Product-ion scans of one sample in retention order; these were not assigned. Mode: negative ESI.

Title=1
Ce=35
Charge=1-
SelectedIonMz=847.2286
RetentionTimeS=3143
m/z,RA
803.270,1000
829.285,13

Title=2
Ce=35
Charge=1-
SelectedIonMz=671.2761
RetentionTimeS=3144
m/z,RA
311.057,101
335.324,125
399.090,137
417.432,248
461.427,143
478.371,99
485.523,166
491.280,289
495.178,302
503.733,113
509.296,1000
545.307,144
549.349,134
577.561,115
578.929,106
581.463,121
583.368,104
595.517,461
597.320,109
608.580,258
609.302,657
623.579,125
627.492,833
629.149,156
635.065,420
639.265,431
648.671,126
653.372,146

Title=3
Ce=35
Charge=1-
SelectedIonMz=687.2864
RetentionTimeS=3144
m/z,RA
193.031,18
235.195,15
337.158,59
343.214,12
355.239,38
432.443,11
477.874,34
478.486,67
505.490,15
506.442,31
523.438,240
524.440,825
525.514,190
566.452,14
587.355,1000
605.409,21
627.442,14
668.583,35
669.403,37

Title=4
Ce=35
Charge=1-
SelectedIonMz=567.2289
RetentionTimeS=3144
m/z,RA
209.219,188
269.203,102
291.259,111
303.224,112
325.392,97
341.310,197
353.299,217
357.264,303
387.144,768
389.301,159
423.304,526
430.742,195
435.295,402
471.383,158
493.206,108
507.528,145
509.082,159
519.319,861
522.457,162
523.207,1000
525.359,136
529.892,115
531.631,114
535.422,118
537.245,123
539.957,168
549.017,675
552.288,223

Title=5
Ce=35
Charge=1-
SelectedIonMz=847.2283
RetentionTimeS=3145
m/z,RA
803.289,1000

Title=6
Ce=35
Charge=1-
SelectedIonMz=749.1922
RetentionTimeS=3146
m/z,RA
284.033,180
285.146,95
299.174,370
300.222,65
449.255,77
545.091,63
561.319,447
562.350,330
575.249,1000
576.318,907
579.305,238
580.175,118
588.289,112
589.334,124
590.369,123
593.357,474
594.313,289
607.108,69
608.196,76
617.468,60
629.392,112
688.221,361
689.367,100
703.951,102
705.415,163
706.308,911
731.500,167
732.367,79

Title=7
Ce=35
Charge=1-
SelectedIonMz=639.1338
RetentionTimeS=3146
m/z,RA
300.031,65
301.096,164
315.090,113
323.180,40
463.149,1000
477.227,212
494.363,26
536.404,18

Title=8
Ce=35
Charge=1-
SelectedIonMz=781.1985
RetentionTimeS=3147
m/z,RA
587.225,1000
605.227,98
736.429,14
737.370,18
739.332,25

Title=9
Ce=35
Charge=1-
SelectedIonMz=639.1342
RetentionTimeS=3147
m/z,RA
300.003,48
301.169,149
315.116,107
323.262,30
463.169,1000
477.262,192
494.356,13
536.378,10

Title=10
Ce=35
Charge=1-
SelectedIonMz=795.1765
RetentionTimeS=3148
m/z,RA
561.260,11
617.391,18
618.368,33
619.408,30
637.601,10
639.534,14
652.568,16
660.952,13
671.141,16
699.144,12
703.497,15
735.117,11
749.271,32
750.699,318
751.300,1000
762.396,43
763.817,23
776.151,30
777.342,47

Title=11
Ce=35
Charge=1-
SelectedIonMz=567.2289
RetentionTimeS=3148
m/z,RA
204.182,76
205.151,62
217.087,71
229.839,99
252.986,79
271.195,77
323.245,105
340.927,109
353.260,83
357.247,598
359.247,64
387.198,803
389.322,367
423.448,225
435.201,722
465.446,87
505.343,94
517.549,76
519.102,236
523.284,1000
529.751,138
535.256,206
537.527,71
539.151,204
540.165,69
546.948,98
549.332,870
550.237,74

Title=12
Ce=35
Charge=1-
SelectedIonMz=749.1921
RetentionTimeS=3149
m/z,RA
284.150,153
285.166,62
299.149,308
300.173,98
449.250,91
545.316,40
561.240,488
562.275,212
575.252,1000
576.297,552
579.125,137
580.228,102
587.939,106
589.236,144
590.238,36
593.228,253
594.288,127
607.316,55
629.354,44
688.294,183
704.386,70
705.185,80
706.180,734
707.328,125
717.432,53
719.248,55
731.422,77
732.476,41

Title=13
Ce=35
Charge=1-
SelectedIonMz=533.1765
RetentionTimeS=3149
m/z,RA
209.102,22
225.166,21
227.171,174
253.078,1000
270.100,73
271.123,332
279.203,27
332.163,100
386.226,11
403.250,419

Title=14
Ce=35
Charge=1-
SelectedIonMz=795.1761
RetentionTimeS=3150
m/z,RA
749.321,17
750.613,204
751.350,1000
758.365,13
762.379,15
763.396,12
776.454,29
777.530,10

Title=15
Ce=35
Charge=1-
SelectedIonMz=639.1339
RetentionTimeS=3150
m/z,RA
300.083,53
301.195,157
315.180,109
323.121,44
463.258,1000
477.230,183
595.352,29

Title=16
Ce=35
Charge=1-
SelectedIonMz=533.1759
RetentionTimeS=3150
m/z,RA
185.166,16
209.134,20
225.058,27
227.078,144
253.069,1000
269.997,70
271.175,371
279.123,20
297.143,18
332.263,65
386.211,23
403.249,362

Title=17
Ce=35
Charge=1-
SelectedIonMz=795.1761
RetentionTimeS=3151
m/z,RA
562.839,52
585.370,37
597.340,47
619.533,56
620.370,30
640.277,31
641.080,32
648.121,26
649.512,24
654.480,25
671.281,31
673.368,38
714.321,29
718.937,24
721.476,30
724.142,33
734.519,53
735.347,26
751.406,687
752.308,1000
759.603,43
760.441,37
763.560,69
764.363,78
767.394,24
773.487,33
777.494,181
778.317,60

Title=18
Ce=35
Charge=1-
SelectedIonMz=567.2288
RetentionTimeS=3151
m/z,RA
191.115,130
204.847,77
255.002,125
315.353,100
341.316,452
343.305,133
347.404,113
355.304,181
357.140,337
369.437,157
387.242,653
389.339,546
393.148,119
423.328,182
445.083,77
465.326,96
487.284,124
505.264,129
507.317,131
519.189,442
521.332,151
522.486,81
523.377,997
528.337,89
535.118,107
537.130,93
549.172,1000
552.356,313

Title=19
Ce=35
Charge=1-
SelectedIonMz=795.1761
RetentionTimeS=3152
m/z,RA
619.554,15
750.667,124
751.282,1000
762.423,16
776.489,22
777.341,11

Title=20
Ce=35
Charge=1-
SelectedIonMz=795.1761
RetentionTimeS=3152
m/z,RA
418.264,30
545.358,23
548.711,23
551.313,32
561.400,40
586.374,26
589.251,25
615.891,23
617.383,59
633.537,57
639.906,36
643.988,28
656.424,25
662.355,25
707.478,55
710.468,53
720.280,34
733.552,62
735.802,72
751.225,1000
752.192,903
752.854,35
763.151,51
764.137,26
767.265,28
768.295,31
777.296,140
778.332,49

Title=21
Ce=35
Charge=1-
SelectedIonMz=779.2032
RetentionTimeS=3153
m/z,RA
599.404,29
602.513,21
617.272,120
635.280,77
677.187,70
690.589,30
691.235,817
717.218,290
731.347,11
735.062,1000
756.162,11
760.575,12
761.314,20

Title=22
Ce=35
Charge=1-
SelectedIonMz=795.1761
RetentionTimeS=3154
m/z,RA
487.454,15
545.285,28
561.230,28
563.209,19
574.624,15
585.472,21
587.521,25
603.390,15
617.454,23
619.448,44
620.291,16
621.452,19
627.578,18
633.166,25
656.636,22
673.122,14
675.010,19
705.114,24
720.486,18
722.603,28
733.367,18
751.211,1000
752.343,591
763.672,31
764.479,14
772.792,19
777.409,48
778.436,87

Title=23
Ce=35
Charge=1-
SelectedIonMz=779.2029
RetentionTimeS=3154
m/z,RA
599.334,28
603.447,11
617.226,106
635.404,98
677.285,40
691.146,974
717.145,294
731.409,13
735.141,1000
760.689,21
761.470,13

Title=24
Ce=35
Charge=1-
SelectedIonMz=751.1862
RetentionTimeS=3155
m/z,RA
269.096,11
587.276,1000
605.254,114
631.326,12
706.307,11

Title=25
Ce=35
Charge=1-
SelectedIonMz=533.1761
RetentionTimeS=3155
m/z,RA
183.136,10
209.173,43
210.222,18
224.972,19
226.073,25
227.111,146
228.045,149
253.065,1000
254.164,913
270.185,79
271.050,473
272.094,324
279.209,35
280.285,21
297.136,18
298.068,19
332.182,77
333.128,74
386.241,17
387.207,49
403.250,263
404.192,582
525.528,11

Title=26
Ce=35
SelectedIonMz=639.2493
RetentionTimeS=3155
m/z,RA
300.084,64
301.098,174
315.209,91
323.233,42
463.166,1000
477.178,188
595.388,88

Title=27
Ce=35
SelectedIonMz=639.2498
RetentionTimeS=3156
m/z,RA
300.263,62
301.101,139
315.059,91
323.219,45
463.152,1000
477.164,196
536.353,13
595.422,341

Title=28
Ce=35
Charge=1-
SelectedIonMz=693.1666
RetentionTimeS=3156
m/z,RA
453.307,27
475.418,31
515.587,43
516.839,79
517.495,374
547.326,38
572.100,73
598.286,26
606.821,55
616.352,251
617.440,82
618.490,39
619.281,47
620.255,32
630.507,59
631.743,31
632.453,92
637.466,41
642.361,34
648.543,55
649.451,61
657.133,25
659.212,40
660.316,1000
661.361,249
663.366,25
674.344,131
675.325,317

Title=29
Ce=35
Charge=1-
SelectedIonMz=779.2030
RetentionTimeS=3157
m/z,RA
599.211,12
617.310,109
635.325,80
677.054,22
691.112,875
716.667,44
717.277,235
731.334,15
735.054,1000
756.435,12
760.555,17
761.393,16

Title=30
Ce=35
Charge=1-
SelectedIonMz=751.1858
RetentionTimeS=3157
m/z,RA
587.250,1000
605.261,102
631.267,12
709.294,11

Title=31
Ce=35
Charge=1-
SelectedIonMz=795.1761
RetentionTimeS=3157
m/z,RA
452.889,39
599.316,43
603.246,52
605.559,53
613.305,98
617.079,72
620.512,33
621.832,35
626.284,40
632.494,38
657.520,51
673.320,60
675.416,58
679.687,43
707.709,38
711.459,48
715.343,35
720.256,55
721.346,32
736.366,36
751.413,218
752.247,1000
753.214,887
760.403,46
764.318,207
765.106,112
778.787,136
779.465,38

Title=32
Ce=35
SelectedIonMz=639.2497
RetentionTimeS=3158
m/z,RA
300.141,64
301.060,151
315.186,64
323.243,41
463.167,1000
477.211,210
595.402,462

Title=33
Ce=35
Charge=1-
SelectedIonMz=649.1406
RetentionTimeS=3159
m/z,RA
283.875,18
313.172,176
314.128,129
356.114,21
420.217,20
473.383,1000
474.466,245
480.342,22
491.901,36
497.472,24
517.126,98
553.588,32
557.363,28
561.357,25
587.221,72
588.577,33
589.713,76
590.360,128
599.351,44
600.508,19
604.956,21
606.401,55
607.269,44
613.702,64
617.377,126
631.229,242
632.318,195
635.508,19

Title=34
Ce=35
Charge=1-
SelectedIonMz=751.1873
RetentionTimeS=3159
m/z,RA
587.241,1000
605.231,117
631.201,14

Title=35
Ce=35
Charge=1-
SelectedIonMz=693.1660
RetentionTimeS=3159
m/z,RA
411.381,36
423.231,40
453.454,51
497.401,30
516.362,97
517.452,826
521.543,53
531.240,58
547.264,47
557.348,69
593.297,30
598.406,47
607.186,51
615.494,62
616.371,198
617.312,118
619.309,221
621.079,87
632.385,45
637.185,91
641.331,31
643.475,31
648.362,41
649.449,163
660.351,1000
661.469,102
674.365,337
675.403,271

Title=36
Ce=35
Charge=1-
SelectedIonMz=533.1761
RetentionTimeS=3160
m/z,RA
197.117,11
209.122,17
210.046,16
212.047,20
225.154,30
227.161,167
228.202,132
253.034,1000
254.159,776
270.033,75
271.099,466
272.118,293
279.288,37
280.275,20
298.245,23
309.086,10
324.108,13
332.257,64
333.291,57
387.089,27
403.216,295
404.263,408
442.370,11
490.488,17
491.403,25
515.817,13

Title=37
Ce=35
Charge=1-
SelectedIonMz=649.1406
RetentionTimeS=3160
m/z,RA
313.227,94
314.185,51
335.158,23
473.327,1000
474.331,227
491.856,50
492.698,18
495.925,38
496.534,18
542.394,15
556.982,14
561.295,22
563.395,23
587.522,39
588.399,45
589.351,99
590.520,130
604.758,31
605.427,29
606.462,25
608.343,28
613.117,17
617.186,40
618.353,16
628.814,15
631.292,386
632.354,157
635.441,18

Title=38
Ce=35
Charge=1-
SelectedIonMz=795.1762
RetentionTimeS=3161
m/z,RA
417.380,37
473.516,46
585.321,32
587.504,48
603.431,56
617.395,50
619.782,47
620.811,74
621.620,82
625.465,90
635.508,55
642.303,40
644.534,44
649.355,54
663.432,58
679.258,37
707.805,38
720.290,60
722.724,52
738.128,48
751.176,41
752.514,829
753.329,1000
760.385,57
764.415,70
775.409,49
778.473,172
779.525,270

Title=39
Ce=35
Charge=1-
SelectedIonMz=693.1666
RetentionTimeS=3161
m/z,RA
379.004,60
516.399,147
517.368,815
527.425,86
529.338,78
547.579,117
577.405,61
591.409,77
598.275,104
607.346,203
615.310,81
616.353,264
617.345,72
618.271,116
619.215,365
631.536,133
632.539,67
637.165,141
642.380,99
646.216,79
647.542,61
648.189,76
649.337,198
657.490,130
660.401,1000
661.451,212
674.292,342
675.213,385

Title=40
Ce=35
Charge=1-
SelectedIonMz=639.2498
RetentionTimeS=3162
m/z,RA
274.324,11
283.244,14
300.263,70
301.153,201
302.212,165
314.102,16
315.098,122
316.234,71
323.333,41
324.111,42
428.161,23
446.433,12
463.125,421
464.249,1000
477.481,152
478.299,169
507.584,12
546.303,37
595.771,21
596.550,48
610.310,14
622.504,41

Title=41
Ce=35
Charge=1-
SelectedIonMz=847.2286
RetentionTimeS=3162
m/z,RA
803.289,1000
804.283,78
829.514,11

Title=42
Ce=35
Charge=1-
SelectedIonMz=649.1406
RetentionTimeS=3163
m/z,RA
261.194,15
313.176,268
337.292,11
455.362,48
473.381,1000
487.290,13
492.284,24
496.347,13
519.471,12
522.100,22
523.315,18
541.447,19
551.313,13
561.376,39
569.376,13
570.353,25
587.338,45
588.320,30
589.344,199
604.744,43
605.346,172
607.252,86
613.384,35
616.173,20
617.412,100
630.354,98
631.398,331
639.453,14

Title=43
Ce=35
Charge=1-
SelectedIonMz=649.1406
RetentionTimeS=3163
m/z,RA
313.163,43
314.116,23
335.304,13
455.436,29
456.344,17
471.090,16
473.354,1000
474.376,215
491.695,11
496.246,13
497.273,24
499.287,12
560.949,20
570.500,18
574.314,15
587.397,79
588.458,25
589.405,92
590.516,35
599.367,27
605.291,42
608.473,11
613.544,19
617.494,48
631.306,248
632.409,147

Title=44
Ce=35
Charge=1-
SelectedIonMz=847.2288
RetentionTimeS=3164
m/z,RA
803.269,1000
804.336,189
829.539,17

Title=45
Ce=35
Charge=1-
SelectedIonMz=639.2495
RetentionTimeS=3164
m/z,RA
271.088,20
273.307,22
300.095,23
301.031,135
302.163,103
315.160,81
316.155,40
322.959,21
323.968,29
389.208,11
426.387,15
440.052,15
463.187,501
464.290,1000
466.449,18
477.211,125
478.334,242
488.249,14
502.422,12
526.385,10
538.286,11
539.834,13
596.368,104
602.505,29
621.320,13
622.212,12

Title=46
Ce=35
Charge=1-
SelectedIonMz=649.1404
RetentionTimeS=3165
m/z,RA
231.020,10
293.274,17
298.342,13
313.193,102
355.202,36
452.112,13
455.368,53
473.345,1000
480.517,29
523.455,10
555.242,17
561.244,26
569.550,16
587.425,67
588.842,56
589.502,130
599.298,22
605.236,167
605.986,11
607.260,27
612.338,32
613.344,15
616.535,19
617.444,40
630.461,40
631.324,214

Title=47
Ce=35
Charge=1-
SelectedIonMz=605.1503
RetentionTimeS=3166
m/z,RA
269.082,1000
311.102,55
443.252,52
455.211,17
473.271,357
545.256,312
563.323,585
586.626,12

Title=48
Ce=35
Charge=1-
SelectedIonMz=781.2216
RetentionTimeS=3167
m/z,RA
269.141,11
527.222,16
545.313,23
587.250,607
605.039,36
617.357,44
619.490,13
637.211,41
679.304,15
692.064,19
693.234,284
719.403,41
721.282,82
736.655,183
737.273,1000
739.279,297
762.369,14
763.263,15

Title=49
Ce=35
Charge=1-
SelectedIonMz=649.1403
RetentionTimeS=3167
m/z,RA
313.225,42
355.065,18
452.262,15
455.346,40
473.445,1000
491.782,16
496.391,12
523.311,16
541.735,11
543.610,16
561.301,55
587.411,37
589.282,157
599.402,10
605.119,233
607.249,52
613.540,29
616.437,18
617.400,29
630.237,65
631.366,261

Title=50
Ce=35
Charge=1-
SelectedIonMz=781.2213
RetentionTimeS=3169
m/z,RA
527.296,16
545.308,39
587.248,625
604.788,14
605.431,26
617.247,49
619.293,29
637.265,28
692.352,26
693.271,185
718.249,11
719.209,31
721.332,89
736.206,74
737.298,1000
739.298,325
763.473,13

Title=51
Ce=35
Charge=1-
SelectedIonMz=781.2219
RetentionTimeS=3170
m/z,RA
527.331,17
545.294,42
587.372,659
603.264,19
605.248,38
617.240,55
619.266,32
637.282,21
692.738,53
693.419,161
718.223,11
719.332,45
721.353,93
737.162,1000
739.300,346
762.526,11

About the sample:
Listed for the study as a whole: Petroselinum crispum, blank sample
Acquired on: LTQ-FT (Thermo Fisher Scientific)
Sample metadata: tissue: shoot; cultivar: Paramount; treatment: cultivation shelf grown, 34S labeled; organism: Petroselinum crispum
Title: LC-MS analysis of parsley
